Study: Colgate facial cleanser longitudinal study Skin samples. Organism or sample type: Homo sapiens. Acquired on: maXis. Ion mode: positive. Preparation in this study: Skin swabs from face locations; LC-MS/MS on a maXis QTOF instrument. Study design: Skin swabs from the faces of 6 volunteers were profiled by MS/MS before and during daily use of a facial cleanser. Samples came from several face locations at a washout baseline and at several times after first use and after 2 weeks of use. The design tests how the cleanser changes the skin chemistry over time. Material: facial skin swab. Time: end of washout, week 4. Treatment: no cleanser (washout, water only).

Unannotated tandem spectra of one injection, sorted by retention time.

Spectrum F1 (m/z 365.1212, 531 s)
95.0807,0.68 100.0773,0.71 127.0639,0.48 129.0989,0.39 137.0513,0.58 181.0715,0.29 197.0689,0.41 201.1498,0.33 209.1076,0.38 234.1008,0.40 277.2571,0.27 284.2895,0.29 285.3142,0.75 305.0671,0.46 305.1465,1.00 307.1411,0.42 307.2369,0.33 308.1312,0.56 320.2066,0.27 363.1504,0.62 363.2198,0.32 363.2642,0.44

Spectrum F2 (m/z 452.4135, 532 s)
97.0618,0.06 121.0898,0.06 147.1105,0.06 179.1187,0.10 189.1288,0.07 198.1828,0.14 210.1890,0.07 213.1852,0.07 216.1932,0.13 216.2284,0.11 226.2089,1.00 226.2430,0.34 227.2030,0.15 227.2437,0.11 229.1572,0.05 244.2200,0.42 244.2537,0.18 245.2327,0.16 255.2792,0.06 278.0890,0.06 284.8262,0.06 315.3162,0.06

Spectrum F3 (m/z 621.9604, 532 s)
117.0895,0.36 182.9735,0.18 229.9404,0.17 243.9090,0.22 245.8996,0.22 267.9380,0.21 287.9084,0.17 290.9324,0.18 292.9289,0.17 331.9556,0.18 331.9836,0.21 351.9556,0.28 373.7611,0.22 393.9676,0.27 477.9851,0.30 478.9530,0.17 539.9839,0.25 540.0226,0.27 558.0057,0.23 558.0384,0.24 619.4362,0.19 621.9632,1.00

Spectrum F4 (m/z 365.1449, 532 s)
207.1100,0.49 217.1814,0.38 230.0345,0.33 243.0930,0.20 247.0900,0.48 249.1460,0.46 263.1666,0.33 279.1684,0.26 291.1471,0.40 305.2154,0.59 309.1532,0.21 319.2619,0.36 326.3314,0.65 331.2158,0.28 349.1451,0.28 363.1775,0.61 363.2044,1.00 363.2472,0.25

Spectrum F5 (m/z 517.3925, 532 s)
96.0891,0.18 109.0988,0.15 153.0870,0.30 168.1712,0.11 193.0833,0.13 196.1322,0.16 197.0694,0.18 225.0954,0.20 227.0858,0.16 233.1107,1.00 234.1261,0.17 235.1265,0.47 248.2392,0.12 251.1264,0.21 260.8955,0.15 265.1774,0.19 268.2630,0.11 271.1986,0.16 327.1475,0.15 336.9200,0.14 389.1232,0.14 515.3543,0.51

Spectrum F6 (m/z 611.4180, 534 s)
95.0461,0.05 99.0778,0.07 115.1081,0.05 116.1180,0.05 117.0925,0.05 170.1133,0.05 173.1537,0.18 185.1288,0.05 188.1185,0.04 235.1001,0.05 243.1745,0.13 303.1242,0.05 312.2239,0.06 337.0993,0.07 351.1888,0.04 367.2121,0.05 369.2659,0.08 485.3429,0.05 496.3226,0.05 501.3569,0.04 609.4520,0.07 611.4235,1.00

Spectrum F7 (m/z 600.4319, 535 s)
81.0305,0.11 115.1122,0.68 117.0907,0.39 173.1516,1.00 174.1567,0.16 175.1288,0.40 214.1552,0.22 221.1448,0.07 231.1958,0.22 232.1996,0.09 233.1743,0.47 243.1707,0.14 255.1567,0.17 272.1877,0.10 289.2427,0.07 291.2195,0.15 307.2443,0.08 347.2881,0.08 369.2609,0.12 427.2964,0.10 429.2838,0.12 445.3037,0.09

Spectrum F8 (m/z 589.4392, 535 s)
115.0728,0.28 115.1103,1.00 117.0922,0.52 125.0985,0.17 133.0812,0.16 137.1334,0.21 173.1529,0.87 174.1196,0.16 175.1305,0.30 176.1391,0.28 231.1927,0.36 232.1912,0.22 233.1668,0.23 245.1310,0.23 262.1787,0.15 283.1505,0.16 291.2211,0.16 330.1673,0.18 516.3699,0.15 527.4380,0.18 587.5431,0.20 589.4330,0.48

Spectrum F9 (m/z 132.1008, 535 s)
86.0939,0.21 100.5082,0.20 121.9630,0.15 132.0998,1.00

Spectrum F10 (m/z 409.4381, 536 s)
97.0595,0.23 97.0992,0.38 111.1188,1.00 139.1442,0.36 159.1144,0.26 167.1709,0.32 171.1367,0.27 182.0877,0.22 209.2274,0.23 210.2291,0.23 221.1430,0.21 236.1288,0.23 237.2554,0.30 279.1152,0.24 281.3221,0.30 293.1271,0.52 297.3152,0.34 301.1736,0.21 304.1224,0.25 391.0974,0.31 407.2686,0.51 407.3050,0.25

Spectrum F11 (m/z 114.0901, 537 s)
95.0453,0.11 114.0902,1.00

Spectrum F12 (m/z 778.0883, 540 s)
93.0688,0.07 115.0766,0.06 175.1344,0.06 231.1709,0.06 243.9407,0.06 310.2990,0.07 317.9377,0.11 371.2436,0.06 400.1593,0.06 429.9408,0.06 439.1241,0.06 449.9501,0.08 495.3064,0.07 541.9589,0.09 561.9725,0.08 581.9621,0.06 693.9925,1.00 694.9769,0.09 695.0236,0.12 736.0350,0.21 775.6005,0.07 778.0865,0.53

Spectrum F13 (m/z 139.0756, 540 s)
98.0695,0.14 139.0773,1.00

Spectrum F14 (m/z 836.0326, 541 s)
87.0474,0.30 97.0641,0.21 118.0889,0.17 125.1415,0.21 175.1332,0.32 175.9892,0.20 187.0789,0.30 203.1314,0.19 225.1480,0.17 239.1959,0.16 246.9275,0.19 248.9130,0.18 255.2411,0.21 283.2663,0.29 308.1491,0.16 327.9709,0.26 344.1854,0.17 543.9876,0.21 563.9678,0.31 783.6384,0.18 807.9945,0.67 836.0220,1.00

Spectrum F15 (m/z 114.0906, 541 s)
97.0663,0.20 114.0927,1.00

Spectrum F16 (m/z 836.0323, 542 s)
87.0411,0.21 101.0582,0.17 133.0829,0.25 145.0817,0.20 152.9979,0.20 161.1100,0.28 175.1008,0.23 204.1274,0.23 241.2149,0.17 292.9388,0.24 301.2707,0.21 370.9757,0.21 409.7635,0.27 422.2154,0.20 436.9551,0.19 577.4811,0.24 655.9768,0.32 675.9762,0.44 676.9790,0.33 807.9971,0.83 833.6320,0.25 836.0216,1.00

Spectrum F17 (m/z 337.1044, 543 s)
96.0912,0.17 115.0717,0.17 179.1817,0.12 183.1705,0.14 193.1074,0.17 277.1378,0.18 317.2313,0.12 319.2103,0.21 321.2765,0.11 321.3333,0.14 335.2725,0.09 337.1029,1.00

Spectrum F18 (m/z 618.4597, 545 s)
99.0807,0.08 115.1115,0.56 117.0908,1.00 173.1542,0.75 174.1515,0.09 175.1333,0.67 225.9257,0.08 231.1915,0.09 233.1755,0.48 248.9121,0.09 289.9450,0.13 290.9245,0.13 291.2115,0.19 329.9582,0.08 331.9558,0.07 332.9427,0.08 349.2547,0.20 351.9568,0.10 393.9756,0.21 477.9875,0.11 540.0051,0.15 558.0211,0.13

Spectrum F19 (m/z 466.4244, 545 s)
83.0841,0.04 97.0626,0.05 99.0436,0.04 109.0962,0.05 123.0724,0.05 124.0847,0.11 137.0616,0.04 154.1329,0.04 171.9150,0.06 183.1755,0.03 212.1962,0.04 225.1066,0.03 226.2181,1.00 227.2227,0.25 244.2234,0.27 245.2326,0.07 268.2445,0.06 300.2845,0.05 419.4287,0.03 447.3993,0.04 464.3232,0.04 466.4204,0.07

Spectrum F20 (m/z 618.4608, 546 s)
115.0735,0.09 115.1115,0.95 117.0897,1.00 118.0919,0.15 173.1560,0.82 174.1581,0.18 175.1329,0.73 231.1897,0.08 233.1756,0.60 234.1854,0.07 248.9116,0.08 267.9429,0.11 285.9486,0.07 287.9570,0.07 291.2151,0.26 292.2146,0.10 349.2699,0.18 407.3044,0.10 456.0037,0.09 478.0091,0.08 540.0022,0.14 558.0166,0.07

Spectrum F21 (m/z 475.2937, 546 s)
97.0668,0.20 99.0455,0.24 189.1304,0.15 198.9923,0.13 200.0132,0.18 233.0297,0.12 251.0464,0.81 252.0509,0.12 307.1086,1.00 308.1032,0.12 308.1198,0.13 321.1284,0.11 363.1732,0.92 364.1738,0.37 418.2561,0.14 419.2364,0.86 420.2309,0.12 421.2342,0.25 472.3114,0.15 473.3393,0.15 473.4290,0.19 475.2910,0.73

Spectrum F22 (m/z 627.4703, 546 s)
81.0299,0.10 99.0767,0.10 101.0947,0.15 115.0721,0.07 115.1111,0.72 116.1166,0.08 117.0897,0.60 173.1532,1.00 174.1541,0.07 175.1317,0.50 176.1336,0.06 231.1941,0.23 233.1703,0.46 234.1893,0.06 291.2149,0.19 307.2441,0.06 349.2464,0.10 369.2700,0.06 371.2431,0.09 407.2990,0.11 429.2716,0.05 501.3462,0.05

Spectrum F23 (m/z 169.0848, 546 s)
109.0636,0.12 169.0848,1.00

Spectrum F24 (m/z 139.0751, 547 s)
139.0728,1.00 139.1145,0.26

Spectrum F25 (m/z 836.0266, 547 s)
117.0942,0.20 173.1486,0.18 175.1404,0.45 185.0956,0.19 231.1917,0.31 245.9380,0.21 255.1568,0.24 283.2690,0.53 291.2185,0.20 292.2138,0.18 313.2020,0.19 383.1704,0.17 389.2472,0.19 425.3198,0.18 629.9032,0.18 655.9441,0.18 676.0162,0.24 793.5534,0.19 807.9938,0.45 809.0335,0.20 819.6218,0.23 836.0251,1.00

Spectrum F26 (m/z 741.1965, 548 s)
167.0541,0.09 225.0423,0.08 239.0965,0.11 281.0510,0.12 282.0537,0.07 295.1038,0.07 299.0619,1.00 300.0595,0.15 301.0588,0.11 326.9676,0.10 346.9758,0.08 355.0719,0.10 356.0722,0.10 359.0309,0.17 360.0328,0.11 415.0390,0.14 429.0869,0.23 430.0910,0.15 431.0919,0.06 503.1111,0.32 504.1075,0.12 505.1093,0.15

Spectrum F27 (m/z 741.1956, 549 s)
87.0438,0.19 123.0795,0.15 157.1207,0.17 203.1220,0.14 207.1415,0.16 239.1000,0.19 299.0624,1.00 300.0642,0.26 341.0154,0.25 345.9738,0.15 355.0704,0.18 359.0308,0.24 360.0281,0.15 361.0286,0.14 429.0702,0.24 429.1033,0.21 459.9685,0.14 503.1085,0.45 737.5628,0.24 737.6121,0.14 738.5432,0.16 738.5911,0.21

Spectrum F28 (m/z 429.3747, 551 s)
87.0473,0.23 97.0673,0.23 124.0861,0.17 141.1022,0.20 155.0684,0.18 163.1096,0.17 165.0884,0.48 166.1685,0.20 167.1448,0.24 173.1051,0.22 183.1136,0.25 189.1355,0.23 203.1797,0.19 205.1341,0.17 207.1832,0.21 219.1770,0.16 261.1913,0.17 263.1055,0.17 304.2339,0.18 410.3837,0.16 427.3016,0.16 429.3764,1.00

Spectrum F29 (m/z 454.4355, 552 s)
125.0604,0.05 127.0817,0.08 167.1006,0.04 169.1375,0.05 193.0479,0.04 198.1844,0.04 212.1905,0.06 216.1894,0.04 226.1525,0.04 226.2194,1.00 227.2237,0.21 228.2049,0.07 244.2339,0.55 245.2270,0.15 254.2459,0.14 255.2206,0.05 255.2572,0.05 259.1336,0.06 272.2521,0.05 282.2721,0.04 335.0269,0.06 350.2240,0.04

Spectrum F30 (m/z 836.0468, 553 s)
98.0358,0.21 151.1514,0.22 173.1548,0.28 175.1478,0.18 175.9864,0.18 199.1870,0.17 236.9665,0.16 238.2251,0.16 251.1861,0.17 271.2602,0.16 273.2422,0.18 283.2641,0.44 284.2924,0.15 285.2849,0.16 324.9244,0.17 483.4003,0.20 675.9967,0.25 734.5089,0.19 808.0139,0.71 808.1208,0.23 809.0144,0.25 836.0521,1.00

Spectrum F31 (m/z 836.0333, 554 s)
117.0538,0.47 117.0874,0.38 173.1646,0.63 193.2152,0.41 233.1694,0.69 239.1429,0.50 283.2571,0.68 284.2682,0.42 291.2303,0.71 291.9305,0.46 329.9722,0.37 375.2061,0.37 429.2898,0.47 449.4507,0.37 487.3190,0.38 528.3214,0.44 675.9906,0.47 735.4504,0.44 808.0278,1.00 809.0156,0.43 809.0424,0.56 832.6224,0.45

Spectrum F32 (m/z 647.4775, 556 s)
97.1097,0.06 115.0777,0.09 115.1139,0.53 116.1226,0.06 117.0920,1.00 118.0889,0.07 173.1174,0.10 173.1529,0.75 174.1567,0.13 175.1378,0.52 176.1339,0.13 231.1917,0.07 232.1932,0.06 233.1743,0.25 234.1710,0.07 236.9332,0.07 254.9677,0.06 283.2479,0.08 291.2235,0.20 292.2187,0.08 349.2671,0.08 407.2959,0.08

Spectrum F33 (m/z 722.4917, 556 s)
145.0886,0.09 251.0392,0.27 327.0714,0.52 363.1566,0.11 383.1389,0.48 384.1528,0.22 439.2073,0.42 440.1915,0.12 495.2636,0.43 495.2914,0.46 496.2645,0.24 551.3420,0.58 552.3140,0.18 552.3431,0.18 607.3770,0.36 607.4113,0.40 608.3658,0.27 608.4232,0.16 663.4407,1.00 664.4255,0.26 664.4781,0.37 665.4406,0.14

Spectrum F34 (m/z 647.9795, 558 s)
97.1036,0.07 101.0933,0.12 115.0773,0.12 115.1118,0.72 117.0916,1.00 161.1318,0.05 173.1176,0.06 173.1553,0.84 175.1376,0.67 176.1262,0.07 176.1452,0.08 231.2016,0.13 232.1922,0.06 233.1749,0.42 289.2389,0.09 291.2270,0.26 309.2365,0.08 349.2717,0.10 350.2581,0.09 407.3091,0.09 463.4240,0.06 465.3401,0.08

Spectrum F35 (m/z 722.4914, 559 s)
117.0816,0.04 251.0461,0.03 307.0888,0.05 327.0794,0.24 328.0759,0.06 363.1771,0.03 383.1451,0.22 384.1398,0.06 439.2109,0.38 440.2120,0.09 441.2173,0.03 495.2763,0.63 496.2591,0.14 496.2729,0.15 551.3370,0.39 552.3413,0.13 607.4005,0.35 608.4066,0.26 663.4626,1.00 664.4657,0.40 665.4727,0.07 685.4382,0.03

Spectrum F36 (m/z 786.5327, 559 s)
99.0755,0.04 117.0872,0.05 123.0904,0.05 124.0887,1.00 125.0903,0.08 193.1368,0.04 323.2651,0.04 327.0877,0.13 383.1437,0.06 429.2995,0.04 439.1904,0.09 440.2141,0.06 495.2731,0.26 496.2796,0.11 545.3886,0.04 551.3405,0.30 552.3365,0.06 607.3989,0.19 608.3884,0.05 663.4702,0.47 664.4615,0.21 665.4507,0.04

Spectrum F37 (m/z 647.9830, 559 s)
115.0780,0.10 115.1133,0.72 116.1086,0.13 117.0903,1.00 118.0965,0.13 139.0844,0.09 157.1198,0.13 173.1563,0.55 175.0681,0.09 175.1378,0.65 231.1767,0.11 233.1772,0.39 234.1837,0.10 254.9688,0.11 256.9525,0.14 283.2750,0.11 291.2231,0.20 293.2197,0.09 349.2573,0.14 363.2475,0.11 367.2626,0.12 407.2878,0.12

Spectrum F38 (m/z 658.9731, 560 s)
99.0807,0.10 115.1110,0.34 117.0902,0.53 173.1544,1.00 174.1511,0.11 175.1299,0.41 176.1363,0.08 191.1785,0.12 214.1414,0.09 231.1948,0.25 233.1792,0.29 234.1750,0.12 234.1985,0.09 249.2198,0.09 250.2017,0.10 308.2496,0.09 327.0844,0.20 347.2881,0.19 383.1365,0.10 495.2583,0.21 551.3467,0.10 656.5381,0.13

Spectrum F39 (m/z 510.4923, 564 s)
83.0834,0.25 167.0991,0.15 199.1755,0.15 236.2319,0.27 237.0417,0.15 237.2329,0.14 238.2573,0.13 250.2407,0.23 252.2697,0.22 253.2070,0.16 264.2661,0.79 268.2744,0.19 272.0772,0.19 276.2783,0.14 282.9976,0.18 283.2799,0.18 284.2812,0.14 492.4685,1.00 493.4796,0.33 494.4816,0.18 496.2095,0.17 508.2965,0.15

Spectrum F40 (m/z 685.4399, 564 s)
87.0396,0.27 115.0720,0.24 115.1111,1.00 116.1208,0.28 117.0904,0.55 173.1513,0.65 175.1321,0.52 176.1335,0.23 199.1343,0.19 233.1780,0.66 235.1973,0.20 251.1776,0.31 289.1808,0.18 318.2083,0.18 357.0569,0.18 367.2722,0.18 407.2959,0.33 481.2569,0.23 569.3159,0.19 624.4073,0.22 683.4996,0.45 685.4324,0.73

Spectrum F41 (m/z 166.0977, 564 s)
109.0692,0.23 123.0787,0.17 124.0845,0.25 125.9725,0.14 137.0955,0.15 166.0993,1.00

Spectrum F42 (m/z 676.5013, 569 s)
101.0952,0.11 115.0768,0.12 115.1110,0.77 117.0897,1.00 119.0963,0.06 137.0947,0.09 159.1371,0.07 173.1513,0.94 174.1592,0.15 175.1324,0.81 189.1481,0.06 204.1539,0.07 217.1761,0.10 227.1979,0.10 231.1928,0.29 233.1730,0.50 234.1802,0.06 235.1874,0.06 291.2125,0.31 292.2147,0.09 349.2583,0.13 395.1783,0.06

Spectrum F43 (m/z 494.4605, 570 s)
87.0351,0.12 89.0553,0.08 109.0743,0.10 109.1067,0.16 149.0168,0.10 181.0805,0.09 189.0781,0.13 195.1707,0.10 203.0844,0.12 205.1085,0.15 223.1744,0.11 226.2136,1.00 227.2132,0.14 228.2209,0.09 237.2182,0.09 244.2258,0.39 245.2285,0.12 253.0943,0.13 254.2499,0.17 273.2635,0.10 281.2373,0.15 285.2449,0.11

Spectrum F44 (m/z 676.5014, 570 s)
87.0444,0.10 101.0984,0.13 115.0708,0.08 115.1099,0.95 117.0902,0.85 119.0873,0.10 149.1341,0.08 173.1513,0.89 175.1332,1.00 176.1342,0.22 189.1130,0.09 231.1958,0.43 232.1906,0.19 233.1785,0.55 291.2270,0.18 292.2194,0.19 349.2549,0.09 350.2519,0.13 367.1746,0.08 367.2656,0.09 483.3486,0.11 631.3996,0.10

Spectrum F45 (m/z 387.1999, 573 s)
155.0660,0.43 158.1523,0.58 163.1106,0.50 174.9885,0.46 208.1383,0.55 223.0618,0.22 224.1069,0.19 241.0968,0.12 263.1104,0.29 283.1462,0.41 297.0808,0.35 308.1963,0.66 327.2446,0.33 341.2173,0.46 385.2564,1.00 385.2956,0.92

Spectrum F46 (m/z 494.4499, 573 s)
99.0861,0.16 109.0995,0.10 121.0966,0.12 123.0758,0.09 125.0732,0.12 163.1501,0.09 174.8793,0.14 215.1676,0.09 226.2046,1.00 227.2125,0.22 244.2268,0.15 245.2226,0.09 254.2434,0.33 255.2490,0.10 272.2345,0.08 272.2755,0.11 276.1494,0.13 285.1227,0.10 356.0676,0.09 420.3684,0.09 477.2988,0.09 491.7981,0.09

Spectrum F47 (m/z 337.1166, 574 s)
111.0807,1.00 113.0665,0.72 142.1241,0.68 157.0862,0.77 166.1908,0.20 223.1121,0.57 254.1582,0.33 291.1807,0.51 301.2524,0.71 303.2987,0.35 321.3306,0.24 322.3064,0.64 335.1743,0.76 335.2204,0.72

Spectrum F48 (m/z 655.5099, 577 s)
87.0412,0.27 124.0903,0.30 135.1098,0.18 175.1379,0.18 182.1233,0.18 192.1181,0.31 227.0950,0.18 233.1803,0.18 252.0043,0.30 253.0922,0.21 261.1660,0.16 291.2263,0.18 306.2980,0.32 317.1703,0.16 325.1859,0.19 363.2017,0.23 375.2256,0.17 456.3214,0.17 483.3637,0.18 635.3807,0.16 653.4965,0.40 655.5181,1.00

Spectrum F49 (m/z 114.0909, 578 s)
113.0989,0.15 114.0574,0.10 114.0923,1.00

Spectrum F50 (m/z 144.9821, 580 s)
103.9593,0.10 121.9653,1.00 144.9799,0.82

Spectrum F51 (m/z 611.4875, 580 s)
101.0642,0.07 109.0947,0.10 147.1239,0.14 171.0993,0.08 189.0024,0.06 195.0904,0.08 197.0999,0.08 227.2050,0.11 228.1903,0.08 237.2398,0.07 248.9932,0.08 279.1906,0.06 297.2402,0.07 313.1672,0.07 331.1744,0.06 351.1738,0.09 370.3389,0.08 411.2159,0.08 435.3133,0.08 575.4975,0.11 608.5386,0.07 611.4861,1.00

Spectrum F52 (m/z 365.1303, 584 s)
87.0431,0.26 173.0834,0.14 173.1293,0.06 177.0827,0.06 195.0622,0.09 213.0941,0.18 303.1964,0.15 363.1212,0.05 363.2284,0.07 365.1310,1.00

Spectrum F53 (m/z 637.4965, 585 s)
85.0620,0.05 123.1134,0.05 163.0749,0.06 191.1381,0.04 227.1983,0.04 260.2443,0.04 267.1065,0.05 294.1650,0.05 295.1550,0.03 322.1854,0.05 329.1344,0.03 333.2336,0.03 337.0782,0.04 340.3459,0.03 341.1920,0.07 364.1547,0.04 389.2690,0.03 393.3477,0.03 431.1873,0.03 577.3646,0.04 635.4270,0.03 637.4958,1.00

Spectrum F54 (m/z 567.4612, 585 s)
95.0517,0.14 115.0743,0.10 154.0958,0.09 163.1389,0.09 165.0831,0.09 193.1006,0.10 212.1134,0.12 256.2540,0.08 263.2521,0.08 278.2675,0.12 282.2755,0.29 323.1461,0.10 326.2116,0.09 340.1041,0.11 351.2361,0.08 363.1658,0.08 366.1889,0.09 564.3891,0.09 564.5496,0.08 565.3217,0.11 565.5640,0.24 567.4548,1.00

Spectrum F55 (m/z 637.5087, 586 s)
97.0716,0.03 109.0652,0.02 117.0896,0.02 123.0796,0.02 171.1043,0.03 253.2276,0.02 267.1411,0.02 268.2473,0.02 291.2028,0.02 313.1660,0.02 327.1473,0.02 336.2691,0.02 339.0034,0.02 367.1836,0.02 371.3555,0.02 411.3022,0.02 421.2349,0.02 469.3148,0.02 601.5691,0.02 623.5796,0.02 635.5289,0.02 637.5099,1.00

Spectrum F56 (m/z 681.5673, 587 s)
85.0279,0.27 107.0849,0.21 175.1459,0.20 215.0167,0.14 221.1107,0.16 238.2462,0.14 257.0991,0.15 283.1093,0.16 284.1897,0.15 295.1380,0.16 310.8583,0.17 311.1806,0.24 365.1236,0.25 366.1235,0.23 421.2591,0.17 575.4398,0.14 597.9706,0.24 633.4453,0.18 678.3016,0.21 679.5198,1.00 679.5776,0.21 679.6038,0.23

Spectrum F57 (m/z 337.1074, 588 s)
95.0851,0.16 97.0667,0.18 119.0791,0.06 149.0926,0.06 209.0824,0.15 221.1239,0.12 282.2716,0.14 291.1567,0.16 303.3025,0.17 319.2287,0.20 321.3204,0.05 335.2159,0.19 335.2689,0.09 337.1033,1.00

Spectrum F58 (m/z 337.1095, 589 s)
109.0707,0.72 123.0412,0.81 145.0938,0.50 203.0842,1.00 221.1433,0.85 239.2270,0.70 268.2954,0.57 291.2286,0.54 319.1518,0.91 326.9130,0.18 335.1877,0.45

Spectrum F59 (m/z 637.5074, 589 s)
112.0794,0.56 113.0442,0.74 151.1671,0.83 179.0475,0.54 183.1469,1.00 197.1419,0.60 223.1157,0.51 235.1177,0.57 238.1392,0.58 269.1124,0.69 295.0984,0.62 323.1660,0.51 333.0510,0.84 351.2677,0.90 379.2251,0.49 383.1062,0.68 409.2650,0.50 409.2942,0.50 508.4547,0.72 617.5999,0.51 634.4624,0.64 634.5509,0.60

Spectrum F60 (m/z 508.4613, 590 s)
113.0646,0.17 113.1321,0.12 223.1155,0.11 226.2231,0.70 226.2612,0.13 237.2016,0.12 244.2313,0.50 254.2491,1.00 254.2776,0.45 255.2637,0.37 256.2363,0.11 272.2668,0.66 272.3030,0.21 273.2444,0.19 273.3029,0.10 280.2705,0.14 282.2850,0.16 282.3417,0.19 283.1789,0.11 283.2793,0.14 300.3261,0.12 387.2249,0.11
